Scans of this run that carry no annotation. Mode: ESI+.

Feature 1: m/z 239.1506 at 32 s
peaks <- data.frame(mz = c(89.0599, 133.0863, 239.1477, 177.1159, 107.0734, 178.0809, 214.9317, 142.0462, 151.0991, 148.0842, 188.9336, 145.9678, 136.0754, 195.1290, 234.0707, 235.9922, 89.0941),
  intensity = c(100, 52, 19, 12, 9, 6, 4, 4, 4, 4, 4, 3, 3, 3, 3, 2, 2))

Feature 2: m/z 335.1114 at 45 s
peaks <- data.frame(mz = c(333.1193, 335.1104, 275.1179, 132.9572, 196.9493, 251.0816, 231.0854, 281.0792, 137.1355, 135.0256, 136.9347, 148.9978, 183.0736, 217.1022, 285.1420, 212.0776, 192.9997, 212.9769),
  intensity = c(100, 58, 6, 4, 3, 3, 3, 3, 3, 3, 3, 3, 2, 2, 2, 2, 2, 2))

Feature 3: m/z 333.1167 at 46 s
peaks <- data.frame(mz = c(333.1175, 275.1116, 217.1094, 331.1755, 213.0782, 313.0448, 188.9280, 276.1224, 168.0781, 149.9459, 307.1993, 171.0689, 157.0184, 189.0442, 286.2831, 85.1038, 221.0906, 179.0056),
  intensity = c(100, 13, 4, 3, 3, 3, 2, 2, 2, 2, 2, 2, 2, 2, 2, 2, 2, 2))

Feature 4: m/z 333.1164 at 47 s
peaks <- data.frame(mz = c(333.1170, 275.1120, 177.0430, 290.1948, 276.1102, 131.0723, 317.1960, 111.0208, 290.8244, 221.0816, 187.0285, 178.1175, 200.9610, 227.2065, 103.0387, 202.0405, 255.9756, 150.0420),
  intensity = c(100, 19, 7, 5, 4, 4, 4, 3, 3, 3, 3, 3, 3, 3, 3, 3, 3, 3))

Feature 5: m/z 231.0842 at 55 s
peaks <- data.frame(mz = c(231.0834, 202.2174, 171.0312, 187.0611, 224.8973, 146.0587, 158.0892, 99.0436, 162.0012, 140.0769),
  intensity = c(100, 18, 8, 7, 7, 7, 6, 6, 5, 3))

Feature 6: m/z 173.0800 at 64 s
peaks <- data.frame(mz = c(173.0775, 148.9779, 132.1098, 102.9688, 170.9643, 128.1098, 155.1463, 88.0144, 130.9624, 144.0593, 84.0443, 84.9612, 160.9756, 161.7982),
  intensity = c(100, 43, 19, 14, 14, 13, 12, 11, 11, 10, 9, 9, 6, 5))

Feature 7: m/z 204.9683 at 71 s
peaks <- data.frame(mz = c(183.0749, 178.9978, 200.9902, 139.0518, 160.0250, 85.1032, 187.1496, 181.9455, 186.8768, 200.9169, 177.0234),
  intensity = c(100, 88, 84, 72, 72, 66, 66, 54, 54, 44, 42))

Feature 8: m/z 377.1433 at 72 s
peaks <- data.frame(mz = c(377.1407, 319.1417, 355.1952, 353.1791, 310.9069, 335.1693, 359.8299, 186.0139, 104.0456, 293.0030, 368.3253, 368.4106, 331.2198, 169.0549, 337.1978, 227.2002, 275.8817, 149.0071),
  intensity = c(100, 15, 10, 8, 6, 6, 6, 6, 5, 5, 5, 5, 5, 4, 4, 4, 4, 4))

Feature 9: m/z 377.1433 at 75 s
peaks <- data.frame(mz = c(377.1432, 355.1905, 319.1334, 335.1641, 207.0578, 273.3370, 238.0802, 255.1485, 186.9451, 344.8033, 353.1675, 177.0428, 323.8369, 352.9302, 205.0349, 321.1477, 127.0847, 163.0296),
  intensity = c(100, 12, 7, 6, 6, 6, 5, 5, 5, 5, 5, 4, 4, 4, 4, 4, 4, 4))

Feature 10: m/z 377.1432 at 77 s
peaks <- data.frame(mz = c(377.1403, 335.1677, 213.0401, 375.2109, 244.8826, 144.0591, 222.1169, 97.1028, 178.9842, 258.0327, 371.1371, 156.9701, 217.0761, 227.0942, 215.7959, 319.1248, 194.9335, 200.0289),
  intensity = c(100, 14, 6, 6, 5, 5, 5, 4, 4, 4, 4, 4, 4, 4, 4, 4, 4, 4))

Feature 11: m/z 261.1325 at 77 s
peaks <- data.frame(mz = c(261.1307, 254.9572, 244.1260, 166.1651, 237.9543, 222.0161, 195.9595, 221.0494, 143.0834, 233.0328),
  intensity = c(100, 13, 11, 9, 9, 9, 9, 9, 7, 5))

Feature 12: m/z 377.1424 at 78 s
peaks <- data.frame(mz = c(377.1425, 355.1941, 319.1411, 227.2052, 335.1668, 356.2032, 207.0576, 85.1044, 308.8823, 223.0289, 248.0484, 307.0844, 118.9031, 165.0291, 329.1351, 149.0109, 192.0075, 300.8802),
  intensity = c(100, 30, 16, 9, 8, 8, 7, 7, 7, 6, 6, 6, 6, 6, 6, 5, 5, 5))

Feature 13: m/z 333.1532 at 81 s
peaks <- data.frame(mz = c(333.1490, 216.0359, 282.1440, 197.1098, 287.9351, 227.2010, 150.9365, 175.0824, 296.3487, 313.2853, 265.8703, 178.9834, 274.1411, 282.8860, 316.1288, 237.8949, 269.0355, 331.1683),
  intensity = c(100, 14, 12, 10, 10, 9, 8, 8, 7, 7, 7, 6, 6, 6, 6, 5, 5, 5))

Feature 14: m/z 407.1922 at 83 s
peaks <- data.frame(mz = c(407.1884, 339.2230, 349.1802, 226.0624, 110.0618, 246.0472, 310.9946, 337.1973, 270.0798, 395.7879, 261.1226, 333.2473, 340.2332, 189.0445, 177.9921, 309.8345, 357.2206, 364.1610),
  intensity = c(100, 12, 10, 7, 5, 5, 5, 5, 4, 4, 4, 4, 4, 4, 4, 4, 4, 4))

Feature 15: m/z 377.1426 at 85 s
peaks <- data.frame(mz = c(377.1402, 375.2308, 221.0692, 355.1850, 355.2424, 205.0229, 236.0942, 249.0387, 251.0741, 277.1118, 290.8644, 375.1090, 233.0674, 205.1171, 227.1983, 153.0415, 319.1261, 354.6698),
  intensity = c(100, 22, 20, 19, 12, 10, 10, 9, 9, 9, 8, 8, 7, 7, 7, 7, 7, 7))

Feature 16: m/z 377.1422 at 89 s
peaks <- data.frame(mz = c(377.1416, 355.1952, 319.1368, 356.1940, 333.1660, 300.9651, 209.0623, 197.0088, 175.0972, 352.1410, 354.8861, 321.1197, 191.1781, 255.9877, 279.9295, 139.9944, 165.0098, 119.0895),
  intensity = c(100, 24, 15, 12, 10, 8, 8, 7, 6, 6, 6, 6, 6, 6, 6, 6, 6, 5))

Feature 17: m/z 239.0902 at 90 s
peaks <- data.frame(mz = c(239.0906, 193.9306, 90.0667, 196.9155, 144.9927, 191.9241, 117.0701, 181.0891, 135.0478, 235.0263, 211.0234, 113.9620, 155.9762, 222.0765),
  intensity = c(100, 12, 10, 8, 8, 7, 7, 7, 6, 6, 6, 5, 4, 4))

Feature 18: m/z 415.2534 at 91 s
peaks <- data.frame(mz = c(89.0612, 177.1081, 133.0883, 161.1426, 84.0807, 303.9274, 86.0628, 232.2133, 371.3696, 176.1497, 239.1527, 281.1642, 413.3165, 87.0421, 327.1841, 112.0778, 131.0708, 206.0289),
  intensity = c(100, 24, 18, 17, 16, 14, 14, 13, 13, 12, 12, 12, 12, 12, 12, 11, 11, 11))

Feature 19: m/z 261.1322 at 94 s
peaks <- data.frame(mz = c(261.1294, 192.9995, 248.8302, 83.0500, 232.0978, 206.0575, 214.1021, 192.9825),
  intensity = c(100, 16, 15, 14, 12, 10, 9, 8))

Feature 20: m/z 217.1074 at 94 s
peaks <- data.frame(mz = c(217.1079, 173.0826, 89.0575, 194.0978, 153.9471, 111.0447, 157.0899, 200.1705, 188.0827, 169.9481, 124.1156, 74.9761, 127.0757, 192.9501, 201.0623, 145.0849, 79.0597, 112.1220),
  intensity = c(100, 47, 11, 10, 9, 8, 8, 8, 7, 7, 7, 6, 6, 6, 5, 5, 5, 5))

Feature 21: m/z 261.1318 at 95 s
peaks <- data.frame(mz = c(261.1350, 259.1269, 85.0854, 236.9999, 93.9582, 116.0698, 153.0544, 237.0789, 169.0151, 177.0104, 214.9300, 215.0038, 199.1714, 244.1711, 192.9903, 98.1015),
  intensity = c(100, 14, 11, 11, 10, 9, 9, 9, 9, 9, 7, 7, 7, 7, 7, 5))

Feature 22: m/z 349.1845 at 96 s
peaks <- data.frame(mz = c(349.1863, 347.1728, 199.1794, 91.0574, 342.0940, 81.0750, 216.1118, 259.8620, 298.0043, 105.0482, 230.9799, 285.1052, 163.0213, 87.9636, 254.8868, 192.0706, 333.1514),
  intensity = c(100, 13, 6, 6, 6, 5, 5, 5, 5, 5, 5, 4, 4, 4, 4, 3, 3))

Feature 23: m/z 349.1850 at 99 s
peaks <- data.frame(mz = c(349.1841, 347.1681, 145.9877, 338.8881, 110.0527, 163.0278, 326.0156, 223.0601, 166.0935, 262.3264, 289.0683, 244.0587, 165.1252, 230.1868, 274.2636, 301.9947, 321.2148, 124.0183),
  intensity = c(100, 31, 5, 5, 4, 4, 4, 4, 3, 3, 3, 3, 3, 3, 3, 3, 3, 3))

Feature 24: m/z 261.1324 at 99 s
peaks <- data.frame(mz = c(261.1315, 149.0151, 215.0661, 192.9924, 208.8765, 84.0846, 209.0347, 255.1465, 230.0380, 226.9605, 208.0623, 202.1067, 162.9959, 189.1030),
  intensity = c(100, 15, 15, 14, 14, 12, 10, 10, 9, 9, 9, 8, 7, 5))

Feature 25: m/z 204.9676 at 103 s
peaks <- data.frame(mz = c(181.9539, 186.9429, 145.0179, 181.0214, 132.0461, 204.9656, 196.0440, 169.1041),
  intensity = c(100, 85, 80, 80, 60, 38, 31, 20))

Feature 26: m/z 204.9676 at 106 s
peaks <- data.frame(mz = c(145.0184, 121.1029, 156.0359, 163.9449, 161.0694, 183.0822, 118.9270, 181.9546, 159.0510, 119.9473, 160.9264, 161.2020, 182.0284),
  intensity = c(100, 52, 45, 44, 43, 43, 41, 38, 33, 28, 28, 25, 19))

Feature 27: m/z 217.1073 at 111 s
peaks <- data.frame(mz = c(217.1065, 173.0804, 198.1914, 111.0419, 189.0889, 160.0673, 92.8939, 181.9552, 108.9759, 89.0575, 128.9875, 101.0636, 170.0637, 135.0022, 133.9266, 200.0633, 195.8833),
  intensity = c(100, 11, 8, 8, 7, 6, 6, 5, 5, 5, 5, 4, 4, 4, 4, 3, 2))

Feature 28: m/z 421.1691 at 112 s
peaks <- data.frame(mz = c(421.1686, 221.0711, 296.9630, 353.8644, 263.0592, 245.9182, 354.1809, 388.1775, 418.9060, 250.1166, 209.1111, 264.1538, 397.0013, 132.9558, 347.3100, 364.1652, 403.8004, 81.0684),
  intensity = c(100, 19, 10, 9, 9, 9, 9, 8, 7, 7, 7, 6, 6, 6, 6, 6, 6, 6))

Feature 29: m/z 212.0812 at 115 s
peaks <- data.frame(mz = c(212.0814, 161.0655, 190.0677, 195.1230, 142.9863, 183.0766, 143.9954, 205.0160, 157.0088, 168.9276, 162.0060, 160.0431, 165.1655, 163.0279, 207.0325, 174.9886, 116.9643, 147.0572),
  intensity = c(100, 35, 24, 21, 20, 20, 17, 14, 14, 14, 13, 12, 12, 12, 10, 10, 9, 9))

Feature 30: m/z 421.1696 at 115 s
peaks <- data.frame(mz = c(421.1668, 363.1594, 393.2211, 179.0538, 305.1544, 337.2175, 83.0505, 277.0934, 159.0719, 97.9712, 245.0638, 232.8441, 266.8464, 324.8885, 89.0586, 125.0213, 311.1985, 246.0351),
  intensity = c(100, 27, 14, 10, 10, 10, 9, 9, 8, 8, 8, 7, 7, 7, 6, 6, 6, 6))

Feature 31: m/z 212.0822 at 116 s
peaks <- data.frame(mz = c(212.0833, 161.0647, 191.0641, 173.9953, 112.0790, 133.9836, 146.8575, 188.1256, 132.9599, 180.9150, 185.9281, 146.9667, 133.0973),
  intensity = c(100, 18, 18, 14, 14, 14, 14, 13, 9, 9, 8, 7, 5))

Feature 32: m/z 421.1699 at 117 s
peaks <- data.frame(mz = c(421.1711, 363.1683, 205.0184, 305.1510, 187.0275, 350.1036, 356.1984, 296.9089, 122.0976, 221.0716, 233.0704, 333.1125, 228.2093, 338.2035, 231.0742, 149.0190, 337.0019, 375.2199),
  intensity = c(100, 20, 8, 8, 8, 8, 7, 6, 6, 5, 5, 5, 5, 5, 5, 5, 5, 5))

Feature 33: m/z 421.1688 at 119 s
peaks <- data.frame(mz = c(421.1678, 363.1728, 305.1586, 108.0884, 246.9189, 313.2164, 276.0808, 301.1582, 212.0912, 301.1270, 154.9729, 214.9905, 215.9299, 221.0723, 171.1205, 400.2260, 251.0837, 355.2156),
  intensity = c(100, 15, 8, 6, 6, 6, 5, 5, 5, 5, 5, 5, 5, 5, 5, 5, 5, 5))

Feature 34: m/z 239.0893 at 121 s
peaks <- data.frame(mz = c(239.0903, 89.0594, 214.9245, 131.0728, 233.0639, 156.9783, 204.9403, 194.9479, 131.0477, 194.1887),
  intensity = c(100, 16, 13, 11, 9, 9, 8, 7, 7, 5))

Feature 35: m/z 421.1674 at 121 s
peaks <- data.frame(mz = c(421.1678, 363.1621, 305.1452, 355.1967, 306.1723, 247.0310, 308.1423, 252.9197, 233.0823, 419.1504, 81.0348, 201.0177, 373.1956, 159.0985, 257.1771, 333.1480, 171.0504, 263.0593),
  intensity = c(100, 12, 8, 7, 6, 5, 5, 5, 4, 4, 4, 4, 4, 4, 4, 4, 4, 4))

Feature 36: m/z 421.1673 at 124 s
peaks <- data.frame(mz = c(421.1705, 363.1686, 242.9013, 218.0276, 357.1887, 80.0556, 393.2372, 326.1534, 418.9988, 310.6884, 207.2296, 267.0996, 136.9024, 275.0823, 291.0729, 361.1457, 90.0617, 207.0542),
  intensity = c(100, 22, 7, 5, 5, 5, 5, 4, 4, 4, 4, 4, 4, 4, 4, 4, 4, 4))

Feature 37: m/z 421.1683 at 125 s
peaks <- data.frame(mz = c(421.1691, 363.1641, 305.1546, 251.0772, 293.0674, 279.8911, 80.9494, 221.0281, 331.2079, 364.1732, 264.9893, 376.2202, 417.2733, 151.1247, 418.4377, 167.0397, 119.0052, 390.7092),
  intensity = c(100, 19, 9, 7, 6, 4, 4, 4, 4, 4, 4, 4, 4, 3, 3, 3, 3, 3))

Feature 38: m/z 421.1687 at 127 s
peaks <- data.frame(mz = c(421.1682, 363.1666, 355.2006, 247.0915, 215.9884, 327.9829, 419.0044, 230.0635, 249.0547, 238.9879, 212.0091, 236.9258, 301.1203, 335.1584, 354.9522, 355.2625, 271.1026, 221.0683),
  intensity = c(100, 16, 6, 4, 4, 4, 4, 3, 3, 3, 3, 3, 3, 3, 3, 3, 3, 3))

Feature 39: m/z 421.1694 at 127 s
peaks <- data.frame(mz = c(421.1685, 363.1644, 357.2096, 376.2242, 419.1516, 305.1626, 375.2174, 325.1568, 130.0711, 188.0351, 89.0600, 133.0219, 151.0202, 173.9953, 189.0441, 227.2104, 321.1347, 378.1534),
  intensity = c(100, 11, 7, 5, 5, 5, 5, 4, 4, 4, 3, 3, 3, 3, 3, 3, 3, 3))

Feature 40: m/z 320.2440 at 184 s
peaks <- data.frame(mz = c(320.2426, 87.0447, 132.1013, 234.2127, 104.0723, 230.2119, 218.1040, 241.7798, 273.2287, 88.0457, 195.1260, 134.1021, 147.1135, 163.0920, 236.0695, 130.0910, 228.2043, 123.1152),
  intensity = c(100, 98, 12, 9, 6, 5, 4, 4, 4, 4, 4, 4, 4, 4, 4, 4, 4, 4))

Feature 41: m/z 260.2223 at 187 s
peaks <- data.frame(mz = c(260.2213, 147.0384, 189.1858, 81.0735, 113.0585, 85.0639, 179.0927, 191.0928, 120.0679, 242.2019, 88.0748, 141.1307, 212.2016, 203.1484, 215.1271, 186.1845, 214.2166),
  intensity = c(100, 15, 15, 13, 12, 12, 11, 11, 11, 10, 10, 10, 9, 9, 9, 8, 7))

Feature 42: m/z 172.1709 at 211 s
peaks <- data.frame(mz = c(172.1712, 102.0930, 125.1398, 75.0655, 85.0985, 89.0791, 113.1315, 132.0003),
  intensity = c(100, 6, 4, 3, 3, 3, 3, 3))

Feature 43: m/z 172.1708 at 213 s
peaks <- data.frame(mz = c(172.1715, 93.0662, 79.0554, 119.0857, 109.0997, 89.0806, 95.0859),
  intensity = c(100, 7, 6, 6, 6, 6, 5))

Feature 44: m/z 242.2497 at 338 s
peaks <- data.frame(mz = c(242.2484, 186.1873, 135.1200, 179.1169, 200.2087, 85.0986, 88.0772),
  intensity = c(100, 2, 1, 1, 1, 1, 1))

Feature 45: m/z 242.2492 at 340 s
peaks <- data.frame(mz = c(242.2485, 180.9511, 86.1061, 240.7366, 88.0775, 114.0901, 133.0998, 192.0509),
  intensity = c(100, 2, 2, 2, 2, 1, 1, 1))

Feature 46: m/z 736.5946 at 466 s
peaks <- data.frame(mz = c(227.2016, 736.5944, 283.2642, 171.1377, 228.2050, 367.3575, 255.2343, 143.1073, 592.5398, 311.2979, 199.1709, 172.1438, 357.2838, 89.0611, 591.5441, 284.2645, 593.5463),
  intensity = c(100, 89, 16, 15, 14, 10, 8, 7, 6, 6, 6, 4, 4, 3, 3, 2, 2))

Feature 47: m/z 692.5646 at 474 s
peaks <- data.frame(mz = c(227.2015, 692.5682, 228.2041, 143.1066, 283.2666, 311.2991, 367.3557, 255.2323, 199.1717, 171.1380, 414.3031, 271.2365, 284.2667),
  intensity = c(100, 33, 20, 12, 11, 8, 7, 6, 6, 5, 3, 3, 3))

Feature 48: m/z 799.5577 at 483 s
peaks <- data.frame(mz = c(799.5555, 227.2008, 545.3248, 796.6273, 228.2062, 255.2320, 309.2784, 573.3577, 256.2371, 199.1705, 283.2606, 601.3955, 457.2774, 574.3629, 795.6238, 797.5723, 517.3030, 797.6254),
  intensity = c(100, 8, 4, 3, 3, 3, 3, 2, 2, 2, 2, 2, 2, 2, 2, 1, 1, 1))

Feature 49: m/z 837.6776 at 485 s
peaks <- data.frame(mz = c(837.6812, 199.1705, 309.2787, 311.2931, 200.1730, 310.2829, 227.2022, 312.3006, 255.2335, 201.1802, 835.5773, 283.2665, 121.1044, 833.7274, 89.0608, 281.2462, 117.0917, 313.3021),
  intensity = c(100, 26, 19, 8, 7, 6, 4, 4, 2, 2, 2, 1, 1, 1, 1, 1, 1, 1))

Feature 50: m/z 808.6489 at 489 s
peaks <- data.frame(mz = c(808.6514, 255.2329, 227.2018, 171.1392, 311.2952, 199.1713, 256.2373, 283.2630, 228.2054, 312.2976, 309.2788, 257.2367, 172.1476, 806.6439, 284.2708, 117.0921, 805.5555, 299.2619),
  intensity = c(100, 88, 87, 27, 25, 18, 17, 17, 15, 8, 8, 2, 2, 2, 2, 2, 2, 2))

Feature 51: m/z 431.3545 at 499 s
peaks <- data.frame(mz = c(98.9851, 431.3530, 167.0701, 429.3757, 165.0914, 151.0772, 217.1224, 207.1036, 193.0884, 137.0590, 135.0795, 81.0716, 189.0915, 221.1179, 177.0908, 166.0956, 168.0779, 191.1072),
  intensity = c(100, 64, 53, 49, 49, 25, 11, 9, 9, 8, 8, 8, 8, 8, 7, 7, 7, 7))

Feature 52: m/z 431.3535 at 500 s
peaks <- data.frame(mz = c(98.9850, 431.3508, 167.0712, 165.0923, 429.3740, 151.0763, 137.0609, 116.9943, 207.1028, 179.0703, 189.0906, 193.0868, 165.0562, 413.3448, 166.0965, 175.0750, 177.0947, 191.1060),
  intensity = c(100, 90, 55, 46, 34, 30, 17, 13, 13, 13, 11, 11, 10, 9, 8, 8, 8, 8))

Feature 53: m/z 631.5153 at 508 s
peaks <- data.frame(mz = c(255.2329, 227.2020, 256.2372, 228.2052, 283.2664),
  intensity = c(100, 95, 14, 12, 3))

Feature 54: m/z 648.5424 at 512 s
peaks <- data.frame(mz = c(227.2015, 255.2334, 256.2359, 283.2637, 228.2029, 199.1710, 648.5471, 284.2722, 311.2926, 264.2645, 265.2686, 453.3219, 85.1018, 252.2695),
  intensity = c(100, 81, 17, 15, 12, 11, 5, 5, 4, 4, 3, 2, 2, 2))

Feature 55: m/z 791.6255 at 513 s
peaks <- data.frame(mz = c(255.2328, 283.2638, 227.2017, 256.2366, 284.2686, 228.2048, 311.2956),
  intensity = c(100, 68, 68, 19, 13, 10, 6))

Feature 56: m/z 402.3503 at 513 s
peaks <- data.frame(mz = c(402.3503, 137.0596, 400.3707, 177.0903, 136.0547, 163.0762, 138.0708, 205.1226, 150.0681, 255.2312, 178.0955, 87.0684, 389.7090, 229.2027, 94.0455, 135.0806, 81.0700, 150.0992),
  intensity = c(100, 43, 19, 14, 11, 11, 7, 6, 5, 4, 4, 3, 3, 3, 3, 3, 3, 3))

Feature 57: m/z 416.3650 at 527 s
peaks <- data.frame(mz = c(416.3655, 151.0760, 191.1071, 150.0684, 152.0808, 177.0912, 123.0811, 205.1246, 164.0851, 414.3835, 122.0741, 163.0773, 165.0901, 145.1026),
  intensity = c(100, 76, 16, 10, 9, 8, 6, 5, 3, 2, 2, 2, 2, 2))

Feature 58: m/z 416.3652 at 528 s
peaks <- data.frame(mz = c(416.3648, 151.0764, 191.1079, 150.0682, 152.0808, 177.0936, 123.0812, 205.1222, 122.0733, 135.0822, 164.0841),
  intensity = c(100, 67, 12, 9, 8, 5, 5, 4, 2, 2, 1))

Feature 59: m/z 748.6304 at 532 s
peaks <- data.frame(mz = c(227.2020, 748.6301, 283.2646, 255.2326, 309.2769, 311.2950, 228.2058, 284.2634, 746.6100, 256.2371, 310.2813, 117.0904, 175.1432, 469.3281, 312.2971, 281.2490, 745.5332, 95.0873),
  intensity = c(100, 95, 79, 37, 31, 17, 17, 12, 10, 8, 6, 4, 4, 4, 3, 3, 2, 2))

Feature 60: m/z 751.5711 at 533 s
peaks <- data.frame(mz = c(751.5706, 748.6309, 227.2026, 749.6312, 283.2649, 255.2354, 228.2060, 284.2673, 311.2941, 256.2363, 175.1311, 312.2917, 309.2796, 229.2105, 359.2759, 173.1504, 748.5361),
  intensity = c(100, 19, 8, 8, 8, 4, 3, 2, 1, 1, 1, 1, 1, 1, 1, 1, 1))

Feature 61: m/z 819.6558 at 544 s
peaks <- data.frame(mz = c(255.2330, 283.2642, 227.2019, 311.2956, 256.2371, 284.2686, 312.2994, 228.2056),
  intensity = c(100, 98, 90, 81, 17, 16, 15, 11))

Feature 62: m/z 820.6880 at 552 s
peaks <- data.frame(mz = c(820.6888, 255.2334, 311.2972, 283.2638, 227.2036, 309.2815, 256.2326, 312.2961, 228.2053, 228.2391, 175.1340, 310.2825, 171.1415, 818.6744, 83.0888, 387.2814, 98.9875, 236.0841),
  intensity = c(100, 50, 47, 39, 33, 11, 10, 8, 6, 6, 4, 3, 3, 3, 3, 2, 2, 2))

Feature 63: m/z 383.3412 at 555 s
peaks <- data.frame(mz = c(383.3411, 187.1223, 172.1025, 186.1177, 199.1239, 188.1291, 174.1192, 200.1329, 213.1390, 368.3204, 201.1288, 215.1465, 232.1613, 160.1074, 146.0799, 184.1064, 182.0875, 153.1026),
  intensity = c(100, 55, 14, 12, 12, 10, 7, 7, 6, 6, 5, 5, 5, 4, 4, 4, 4, 4))

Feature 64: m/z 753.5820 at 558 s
peaks <- data.frame(mz = c(753.5859, 751.9441, 470.3159, 99.0847, 696.4285, 228.2047, 255.2380, 750.6913, 309.2807, 525.3776, 313.3017, 257.2332, 740.1918, 109.0763, 581.8322, 709.3268, 283.2579, 340.9964),
  intensity = c(100, 1, 1, 1, 1, 1, 1, 1, 1, 1, 1, 1, 1, 1, 1, 1, 1, 1))

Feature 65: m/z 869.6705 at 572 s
peaks <- data.frame(mz = c(869.6697, 533.2583, 283.2656, 592.2622, 593.2722, 460.2276, 594.2820, 284.2670, 534.2628, 865.7272, 505.2710, 520.2557, 459.2159, 506.2271, 447.2147, 417.2019, 577.2373, 389.2078),
  intensity = c(100, 6, 5, 4, 4, 4, 4, 3, 3, 2, 2, 2, 1, 1, 1, 1, 1, 1))

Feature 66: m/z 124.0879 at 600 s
peaks <- data.frame(mz = c(124.0881, 123.0941, 123.1189),
  intensity = c(100, 15, 10))

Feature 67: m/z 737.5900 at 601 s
peaks <- data.frame(mz = c(737.5908, 283.2639, 309.2823, 735.4624, 117.0916, 735.6130, 284.2683, 311.2920, 592.5358, 121.1028, 86.1009, 94.0681, 407.7183, 227.1173, 87.0438, 372.1706, 593.5437, 103.0373),
  intensity = c(100, 12, 5, 2, 2, 2, 1, 1, 1, 1, 1, 1, 1, 1, 1, 1, 1, 1))

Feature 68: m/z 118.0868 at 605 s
peaks <- data.frame(mz = c(118.0863, 76.0765, 100.1112, 94.9389),
  intensity = c(100, 13, 11, 10))

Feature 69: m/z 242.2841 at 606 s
peaks <- data.frame(mz = c(242.2881, 121.1020, 224.9487, 181.1568),
  intensity = c(100, 19, 18, 15))

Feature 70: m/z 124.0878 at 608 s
peaks <- data.frame(mz = c(124.0874, 83.0616, 84.0549),
  intensity = c(100, 8, 4))

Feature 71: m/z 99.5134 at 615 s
peaks <- data.frame(mz = c(97.0103, 87.0048, 88.0046, 96.0112, 98.0046, 79.9969),
  intensity = c(100, 60, 43, 38, 10, 8))

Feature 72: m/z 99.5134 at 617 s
peaks <- data.frame(mz = c(96.0111, 97.0110, 87.0068, 88.0054, 90.9479, 92.1292, 98.0068, 78.9992, 88.8652, 88.9692, 74.9354),
  intensity = c(100, 77, 52, 20, 14, 9, 6, 6, 6, 4, 3))

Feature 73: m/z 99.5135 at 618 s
peaks <- data.frame(mz = c(96.0095, 97.0107, 87.0052, 78.9995, 90.9464),
  intensity = c(100, 60, 26, 4, 3))

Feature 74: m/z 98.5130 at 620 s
peaks <- data.frame(mz = c(96.0104, 87.0047, 97.0119, 80.9469, 88.0523, 78.0003, 92.9511, 90.9482, 92.8891, 94.9411),
  intensity = c(100, 63, 35, 5, 5, 5, 5, 4, 4, 4))

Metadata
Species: Homo sapiens
Acquired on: maXis
Preparation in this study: Fecal swab heads extracted with 90% ethanol-water, sonicated, dried and resuspended; reverse-phase C18 UHPLC on Bruker Impact HD qTOF, positive ESI, data-dependent MS/MS.
Extract: 90% ethanol-water
Material: feces (swab extract)
Study: AMG Veg 500 09222016
Keywords: fecal, American Gut, plant eaters
